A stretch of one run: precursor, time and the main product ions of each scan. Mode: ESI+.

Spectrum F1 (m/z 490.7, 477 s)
ions = [(110.2, 39), (416.7, 8), (454.7, 2), (462.8, 3), (472.8, 25), (473.8, 6), (490.7, 2), (490.8, 100)]

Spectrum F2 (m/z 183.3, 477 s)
ions = [(55.1, 11), (55.1, 9), (67.1, 20), (71.1, 9), (81.2, 10), (95.1, 12), (95.2, 36), (105.2, 9), (109.2, 12), (109.2, 23), (114.1, 19), (119.1, 6), (119.2, 13), (123.2, 33), (137.2, 43), (142.1, 4), (151.2, 7), (155.3, 100), (165.3, 14), (183.3, 27)]

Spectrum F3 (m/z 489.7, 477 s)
ions = [(110.2, 100), (345.5, 6), (363.5, 7), (363.5, 6), (377.5, 8), (377.5, 6), (381.5, 6), (395.5, 13), (395.6, 9), (416.7, 23), (423.5, 12), (423.6, 10), (440.6, 7), (441.6, 12), (441.6, 9), (444.8, 4), (454.7, 6), (455.6, 13), (455.6, 12), (462.8, 8), (472.7, 7), (472.7, 4), (472.8, 89), (489.7, 9), (489.7, 10), (489.7, 6), (489.8, 11)]

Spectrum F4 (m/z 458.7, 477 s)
ions = [(98.2, 20), (173.5, 15), (254.5, 25), (333.5, 17), (347.5, 18), (361.5, 14), (365.5, 13), (365.5, 16), (375.5, 16), (379.5, 16), (392.7, 9), (393.5, 33), (406.7, 100), (407.6, 22), (407.7, 14), (411.5, 20), (411.6, 28), (424.7, 32), (425.6, 13), (425.6, 35), (425.7, 7)]

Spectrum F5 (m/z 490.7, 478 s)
ions = [(93.2, 2), (110.2, 40), (151.2, 2), (277.4, 2), (359.5, 2), (363.5, 2), (363.5, 3), (377.5, 2), (395.5, 2), (405.6, 2), (416.7, 8), (423.5, 2), (423.6, 4), (441.6, 2), (441.6, 2), (455.6, 2), (455.6, 2), (462.8, 2), (472.8, 25), (473.7, 2), (473.7, 2), (473.8, 6), (490.7, 3), (490.7, 3), (490.8, 4), (490.8, 100)]

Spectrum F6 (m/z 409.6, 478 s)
ions = [(271.4, 14), (315.4, 18), (331.5, 19), (333.5, 14), (347.5, 18), (357.5, 14), (361.5, 18), (375.5, 32), (375.6, 26), (391.6, 15), (392.6, 16), (393.5, 38), (393.6, 21), (409.6, 28), (409.6, 14), (409.6, 100)]

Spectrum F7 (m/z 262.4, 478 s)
ions = [(93.2, 8), (107.2, 6), (109.2, 21), (111.2, 12), (125.2, 5), (127.2, 11), (135.2, 5), (139.2, 4), (153.2, 11), (155.2, 100), (163.2, 14), (167.3, 32), (171.3, 11), (195.3, 17), (213.3, 53), (227.4, 8)]

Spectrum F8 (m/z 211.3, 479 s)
ions = [(69.1, 9), (79.1, 10), (81.1, 4), (83.1, 9), (91.1, 15), (93.2, 13), (95.1, 100), (95.2, 10), (97.2, 12), (105.2, 13), (119.2, 19), (133.2, 19), (135.2, 9), (137.2, 47), (151.3, 24), (161.3, 10), (179.3, 48)]

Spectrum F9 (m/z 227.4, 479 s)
ions = [(55.1, 11), (79.1, 9), (83.1, 8), (93.2, 14), (95.2, 10), (97.2, 11), (107.2, 13), (111.2, 13), (121.2, 24), (131.2, 8), (139.2, 27), (149.2, 22), (167.2, 7), (167.3, 100), (177.3, 6), (195.3, 13), (213.3, 8)]

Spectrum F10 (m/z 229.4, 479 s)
ions = [(71.1, 12), (81.2, 14), (91.1, 34), (93.2, 70), (95.1, 30), (99.1, 38), (105.2, 12), (107.2, 15), (109.2, 13), (111.2, 16), (119.2, 28), (133.2, 96), (137.2, 29), (151.3, 94), (179.3, 100), (211.3, 12)]

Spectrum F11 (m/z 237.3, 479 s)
ions = [(55.1, 6), (109.2, 20), (119.2, 14), (121.2, 16), (123.2, 100), (131.2, 14), (135.2, 17), (149.2, 19), (151.2, 12), (163.2, 14), (163.3, 20), (177.3, 58), (177.3, 12), (205.3, 35), (219.4, 23), (237.3, 24), (237.4, 50)]

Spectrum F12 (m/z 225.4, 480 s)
ions = [(69.1, 9), (81.2, 47), (93.2, 32), (95.1, 99), (95.2, 50), (97.2, 33), (105.2, 32), (109.2, 34), (114.1, 10), (118.1, 24), (119.2, 30), (121.2, 88), (123.2, 30), (137.2, 47), (162.1, 11), (165.3, 47), (179.3, 35), (207.3, 100), (225.3, 35), (225.4, 91)]

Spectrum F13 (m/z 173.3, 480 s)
ions = [(67.1, 4), (71.1, 100), (81.1, 13), (95.2, 24), (105.2, 5), (109.1, 5), (113.2, 53), (117.2, 5), (127.2, 11), (130.2, 5), (131.2, 7), (141.2, 8), (145.2, 8), (159.2, 7), (173.3, 7), (173.3, 16), (173.3, 11), (173.5, 4)]

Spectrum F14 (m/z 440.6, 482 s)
ions = [(285.4, 30), (331.4, 31), (345.5, 51), (359.5, 34), (363.5, 48), (373.5, 43), (373.5, 32), (377.5, 40), (387.6, 34), (391.5, 75), (405.6, 96), (405.6, 70), (408.6, 68), (423.6, 100), (423.6, 57), (440.6, 50), (440.7, 21)]

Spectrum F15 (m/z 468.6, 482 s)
ions = [(343.5, 33), (357.5, 34), (361.5, 34), (375.5, 60), (389.5, 35), (393.5, 41), (403.5, 63), (403.6, 34), (407.6, 47), (417.6, 31), (417.6, 45), (421.6, 76), (421.6, 35), (435.6, 100), (435.6, 99), (453.6, 81), (453.7, 46)]

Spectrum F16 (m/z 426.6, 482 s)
ions = [(313.5, 35), (331.4, 29), (331.5, 51), (345.5, 33), (349.5, 29), (359.5, 49), (363.5, 34), (373.5, 39), (377.5, 39), (377.5, 55), (391.5, 42), (391.6, 100), (409.6, 56), (409.6, 79), (426.6, 30), (426.6, 27), (426.7, 23)]

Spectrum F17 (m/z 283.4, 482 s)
ions = [(69.1, 19), (107.2, 60), (111.2, 39), (111.2, 34), (113.2, 51), (123.2, 57), (139.2, 19), (163.2, 40), (163.3, 37), (181.3, 92), (181.3, 44), (191.3, 45), (205.3, 36), (205.3, 55), (223.4, 100), (225.3, 51), (265.4, 77), (283.4, 48)]

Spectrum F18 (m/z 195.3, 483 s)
ions = [(55.1, 9), (57.1, 21), (73.0, 7), (79.1, 26), (81.2, 25), (93.2, 53), (107.2, 33), (114.1, 22), (119.2, 60), (121.2, 39), (121.2, 30), (132.1, 4), (133.2, 25), (135.2, 4), (135.2, 27), (135.3, 100), (137.2, 29), (149.3, 24), (159.3, 31), (177.3, 63), (195.3, 71)]

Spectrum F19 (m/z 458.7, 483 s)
ions = [(303.4, 35), (331.4, 38), (345.5, 40), (349.5, 33), (363.5, 62), (377.5, 33), (381.5, 37), (391.5, 71), (391.6, 31), (395.6, 36), (405.6, 34), (409.6, 75), (409.6, 31), (423.6, 100), (423.6, 50), (441.6, 74), (458.7, 20)]

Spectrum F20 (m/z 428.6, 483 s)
ions = [(129.2, 33), (273.4, 39), (301.4, 37), (315.4, 34), (319.4, 41), (333.5, 67), (347.5, 33), (351.5, 53), (361.5, 57), (361.5, 32), (365.5, 48), (379.5, 91), (393.5, 100), (393.6, 65), (411.6, 89), (428.6, 39), (428.7, 19)]

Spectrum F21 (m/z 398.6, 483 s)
ions = [(261.4, 34), (271.4, 31), (275.4, 39), (303.4, 64), (303.5, 31), (317.5, 35), (321.5, 60), (331.4, 46), (335.5, 45), (349.5, 67), (349.5, 31), (363.5, 89), (363.5, 57), (381.5, 100), (381.6, 38), (398.6, 34)]

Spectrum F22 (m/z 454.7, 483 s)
ions = [(299.4, 29), (313.5, 31), (341.5, 30), (345.5, 35), (359.5, 60), (373.5, 39), (377.5, 41), (387.5, 52), (391.6, 37), (401.6, 32), (405.6, 70), (419.6, 97), (419.6, 45), (437.6, 29), (437.6, 100), (437.6, 35), (454.7, 52)]

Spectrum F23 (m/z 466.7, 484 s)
ions = [(155.2, 27), (311.4, 30), (357.5, 28), (371.5, 50), (385.5, 29), (389.5, 62), (399.5, 42), (403.6, 45), (413.6, 29), (413.6, 30), (417.6, 57), (431.6, 98), (431.6, 72), (432.6, 25), (449.6, 100), (449.7, 60), (450.6, 25), (466.7, 47), (466.7, 44), (466.7, 18)]

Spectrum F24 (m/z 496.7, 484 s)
ions = [(341.5, 28), (355.5, 26), (383.5, 33), (387.5, 31), (401.6, 64), (415.6, 36), (419.6, 42), (429.6, 62), (429.6, 34), (433.6, 37), (443.6, 39), (443.6, 40), (447.6, 69), (447.6, 31), (461.6, 100), (461.7, 80), (462.6, 43), (464.7, 23), (479.7, 87), (479.7, 45), (480.7, 35), (496.7, 20), (496.7, 34), (496.7, 27)]

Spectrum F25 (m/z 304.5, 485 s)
ions = [(121.2, 11), (149.2, 9), (163.2, 23), (177.3, 31), (181.3, 13), (193.3, 5), (195.3, 26), (205.3, 15), (209.3, 7), (219.3, 4), (223.3, 15), (237.3, 100), (238.4, 7), (255.4, 7), (269.4, 14)]

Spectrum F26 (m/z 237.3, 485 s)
ions = [(55.1, 6), (105.2, 8), (107.2, 9), (115.2, 5), (121.2, 24), (123.2, 9), (131.2, 14), (133.2, 18), (135.2, 22), (149.2, 19), (159.2, 15), (161.2, 8), (163.2, 64), (177.3, 100), (193.3, 13), (205.3, 16), (237.3, 25), (237.4, 11)]

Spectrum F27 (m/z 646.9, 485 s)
ions = [(89.1, 21), (99.1, 10), (101.2, 7), (133.2, 13), (135.2, 10), (137.2, 8), (141.2, 8), (173.5, 55), (187.3, 7), (215.3, 100), (216.3, 12), (255.4, 8), (259.4, 11), (303.5, 20), (347.5, 9), (391.6, 8), (464.7, 7), (501.7, 7), (508.7, 36), (575.8, 9), (597.8, 8), (611.8, 12), (612.0, 11), (613.0, 8), (629.9, 19), (646.9, 10), (647.0, 8), (647.0, 12)]

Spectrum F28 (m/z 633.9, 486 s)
ions = [(97.2, 3), (109.2, 3), (111.2, 3), (137.2, 3), (155.2, 5), (163.2, 4), (167.2, 4), (169.3, 3), (173.5, 19), (173.5, 4), (177.3, 3), (207.3, 4), (401.5, 3), (448.7, 5), (449.7, 3), (450.7, 26), (451.7, 7), (494.7, 22), (495.7, 5), (549.7, 3), (553.7, 3), (555.8, 3), (571.9, 4), (599.8, 3), (615.9, 11), (616.9, 3), (633.8, 4), (633.9, 100)]

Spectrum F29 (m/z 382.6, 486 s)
ions = [(227.3, 28), (245.4, 41), (259.4, 36), (273.4, 35), (287.4, 58), (301.4, 29), (305.4, 53), (319.5, 60), (333.5, 64), (347.5, 86), (347.5, 41), (350.5, 32), (351.5, 35), (365.5, 100), (365.6, 33), (382.6, 44), (382.7, 45)]

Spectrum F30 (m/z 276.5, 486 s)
ions = [(67.1, 11), (81.2, 11), (111.2, 28), (119.2, 9), (121.2, 15), (125.2, 35), (135.3, 27), (145.2, 19), (163.3, 100), (181.3, 14), (191.3, 20), (195.3, 43), (199.3, 9), (209.3, 47), (241.4, 57), (276.4, 9)]

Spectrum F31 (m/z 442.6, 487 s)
ions = [(109.2, 78), (169.3, 72), (317.4, 40), (331.5, 39), (349.5, 50), (349.5, 37), (367.5, 37), (377.5, 46), (377.5, 61), (391.6, 50), (395.5, 80), (395.6, 55), (409.6, 73), (409.6, 100), (427.6, 64), (427.6, 55)]

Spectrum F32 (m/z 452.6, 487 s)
ions = [(357.5, 44), (357.5, 45), (371.6, 33), (375.5, 54), (385.5, 40), (389.5, 39), (389.6, 34), (399.6, 46), (403.5, 67), (403.6, 43), (417.6, 70), (417.6, 98), (421.6, 35), (435.6, 100), (435.6, 98), (452.6, 58), (452.7, 54)]

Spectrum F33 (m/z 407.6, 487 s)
ions = [(84.2, 28), (114.2, 22), (131.2, 14), (143.3, 100), (241.4, 6), (269.4, 7), (310.5, 31), (329.5, 9), (345.5, 6), (373.5, 12), (375.5, 7), (389.5, 8), (391.5, 6), (391.6, 17), (407.5, 7), (407.6, 20), (407.7, 68)]

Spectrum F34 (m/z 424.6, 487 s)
ions = [(287.4, 28), (301.4, 29), (315.4, 24), (329.5, 46), (343.5, 26), (347.5, 45), (357.5, 36), (361.5, 43), (375.5, 55), (389.5, 84), (389.6, 34), (393.5, 27), (407.6, 100), (407.6, 23), (424.6, 31), (424.6, 38), (424.7, 55), (424.7, 57)]

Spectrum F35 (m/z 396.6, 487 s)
ions = [(287.4, 35), (301.4, 55), (319.4, 38), (319.5, 48), (329.5, 44), (333.5, 38), (333.5, 47), (343.5, 35), (347.5, 47), (347.5, 60), (361.5, 45), (361.5, 100), (379.5, 60), (379.6, 99), (396.6, 39), (396.6, 50)]

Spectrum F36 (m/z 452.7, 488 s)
ions = [(357.5, 50), (357.5, 37), (371.6, 30), (375.5, 47), (385.5, 39), (385.5, 35), (389.5, 41), (389.6, 33), (399.6, 39), (403.5, 61), (403.6, 48), (417.6, 56), (417.6, 100), (435.6, 88), (435.6, 94), (452.6, 52), (452.7, 50)]

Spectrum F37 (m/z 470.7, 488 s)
ions = [(315.4, 42), (343.5, 32), (357.5, 34), (361.5, 42), (375.5, 57), (389.5, 33), (393.5, 32), (403.5, 58), (403.6, 43), (407.6, 41), (417.6, 48), (421.6, 82), (421.6, 47), (435.6, 100), (435.6, 88), (453.6, 82), (453.7, 57), (470.7, 32)]

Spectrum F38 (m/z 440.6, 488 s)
ions = [(303.4, 30), (331.4, 36), (345.5, 41), (345.5, 30), (363.5, 51), (373.5, 39), (373.5, 32), (377.5, 47), (387.6, 33), (391.5, 73), (391.6, 34), (405.6, 84), (405.6, 75), (423.6, 100), (423.6, 49), (440.6, 42), (440.7, 26), (440.7, 30)]

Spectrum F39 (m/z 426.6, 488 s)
ions = [(313.5, 34), (331.4, 25), (331.5, 43), (345.5, 34), (349.5, 30), (359.5, 41), (363.5, 37), (373.5, 32), (377.5, 35), (377.5, 47), (391.5, 36), (391.6, 100), (409.6, 53), (409.6, 79), (426.6, 25), (426.6, 28), (426.7, 11)]

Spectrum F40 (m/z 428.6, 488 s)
ions = [(273.4, 34), (301.4, 37), (315.4, 31), (319.4, 32), (333.5, 62), (351.5, 47), (361.5, 59), (361.5, 32), (365.5, 44), (375.6, 32), (379.5, 81), (379.6, 30), (393.5, 100), (393.6, 59), (411.6, 90), (411.6, 36), (428.7, 29)]

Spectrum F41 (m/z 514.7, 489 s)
ions = [(173.5, 41), (369.5, 35), (387.5, 47), (401.6, 39), (405.6, 37), (419.5, 45), (419.6, 55), (429.6, 35), (433.6, 42), (447.6, 34), (447.6, 71), (447.6, 40), (461.6, 62), (461.7, 36), (465.6, 55), (465.6, 65), (465.7, 20), (479.6, 53), (479.7, 100), (479.7, 47), (480.7, 64), (483.7, 20), (497.7, 27), (497.7, 52), (498.7, 22), (498.7, 32), (514.8, 27), (514.9, 19)]

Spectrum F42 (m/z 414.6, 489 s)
ions = [(301.4, 34), (305.4, 32), (319.4, 35), (319.5, 42), (337.5, 44), (347.5, 40), (347.5, 58), (351.5, 37), (351.5, 31), (361.5, 38), (365.5, 54), (365.5, 46), (379.5, 50), (379.6, 100), (397.5, 49), (397.6, 56), (414.7, 14)]

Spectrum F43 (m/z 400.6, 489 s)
ions = [(245.4, 41), (259.4, 37), (273.4, 34), (287.4, 42), (291.4, 35), (305.4, 65), (319.5, 32), (323.4, 32), (323.5, 45), (333.5, 63), (337.5, 37), (351.5, 30), (351.5, 88), (365.5, 100), (383.5, 37), (383.5, 62), (400.7, 21)]

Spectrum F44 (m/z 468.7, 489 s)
ions = [(341.5, 28), (355.5, 35), (373.5, 53), (387.6, 36), (391.5, 34), (391.6, 30), (401.6, 57), (405.6, 36), (415.6, 38), (419.5, 49), (419.6, 58), (433.6, 36), (433.6, 100), (433.7, 36), (451.6, 46), (451.6, 78), (451.7, 20), (452.6, 27), (468.7, 14), (468.7, 33), (468.8, 36)]

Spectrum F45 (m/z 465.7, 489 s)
ions = [(331.5, 42), (343.5, 33), (357.5, 33), (371.5, 58), (375.5, 37), (385.5, 41), (389.5, 48), (399.5, 48), (399.6, 39), (403.6, 54), (413.6, 42), (417.6, 69), (431.6, 100), (431.6, 88), (449.6, 97), (449.7, 70), (450.6, 35)]

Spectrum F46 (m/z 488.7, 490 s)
ions = [(127.2, 31), (167.2, 44), (173.5, 66), (381.5, 44), (391.5, 52), (395.5, 53), (409.6, 57), (413.6, 52), (423.5, 77), (423.6, 100), (427.6, 46), (441.6, 71), (441.6, 89), (454.6, 48), (454.7, 29), (455.6, 60), (455.6, 69), (472.7, 38), (472.7, 29), (473.6, 44), (473.7, 34)]

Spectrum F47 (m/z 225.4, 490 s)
ions = [(55.1, 7), (57.1, 46), (67.1, 19), (81.2, 23), (93.2, 22), (95.2, 26), (105.2, 18), (107.2, 26), (111.2, 15), (118.1, 6), (119.2, 17), (121.2, 32), (125.2, 32), (161.3, 32), (179.3, 17), (197.3, 74), (225.4, 100), (225.4, 12)]

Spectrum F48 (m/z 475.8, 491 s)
ions = [(219.3, 7), (321.5, 7), (331.4, 7), (335.4, 7), (349.5, 6), (363.5, 7), (367.5, 9), (381.5, 10), (391.5, 6), (395.5, 8), (409.6, 17), (427.5, 7), (427.6, 18), (441.6, 14), (457.8, 10), (458.6, 9), (458.7, 5), (459.7, 11), (475.6, 18), (475.7, 19), (475.7, 4), (475.8, 100)]

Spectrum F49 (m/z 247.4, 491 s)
ions = [(111.2, 9), (131.2, 7), (145.2, 9), (159.2, 7), (159.3, 8), (173.3, 9), (187.3, 13), (187.3, 17), (201.3, 6), (201.3, 8), (229.3, 7), (229.5, 6), (247.3, 15), (247.4, 28), (247.4, 15), (247.5, 100)]

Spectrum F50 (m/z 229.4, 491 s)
ions = [(57.1, 35), (79.1, 43), (81.2, 16), (85.1, 16), (95.1, 27), (105.2, 14), (113.2, 66), (133.2, 53), (137.2, 18), (147.3, 14), (151.3, 73), (165.3, 12), (179.3, 100), (197.3, 13), (229.3, 14), (229.4, 12)]

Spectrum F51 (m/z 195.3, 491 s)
ions = [(57.1, 42), (67.1, 13), (79.1, 27), (85.1, 22), (95.1, 37), (95.2, 9), (105.2, 8), (109.2, 11), (113.2, 100), (119.2, 9), (123.2, 17), (133.2, 18), (137.2, 25), (151.3, 31), (165.3, 14), (179.3, 46)]

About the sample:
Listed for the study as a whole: Synechococcus, environmental samples
MS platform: Orbitrap ID-X
Preparation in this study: Solid-phase extraction (PPL) of marine DOM and algal extracts; LC-MS/MS on Orbitrap ID-X, positive mode, data-dependent MS2.
Study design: Interlaboratory comparison of LC-MS analysis of marine dissolved organic matter and algal extracts. Samples include algal extracts (A), a mixture (M), and dilutions/mixtures thereof, with blanks and QC mixes measured in triplicate in positive mode.
Method: Orbitrap ID-X, positive mode, MS2
Extract: PPL solid-phase extraction
Project: DOM Interlab-LCMS 2021 - lab13
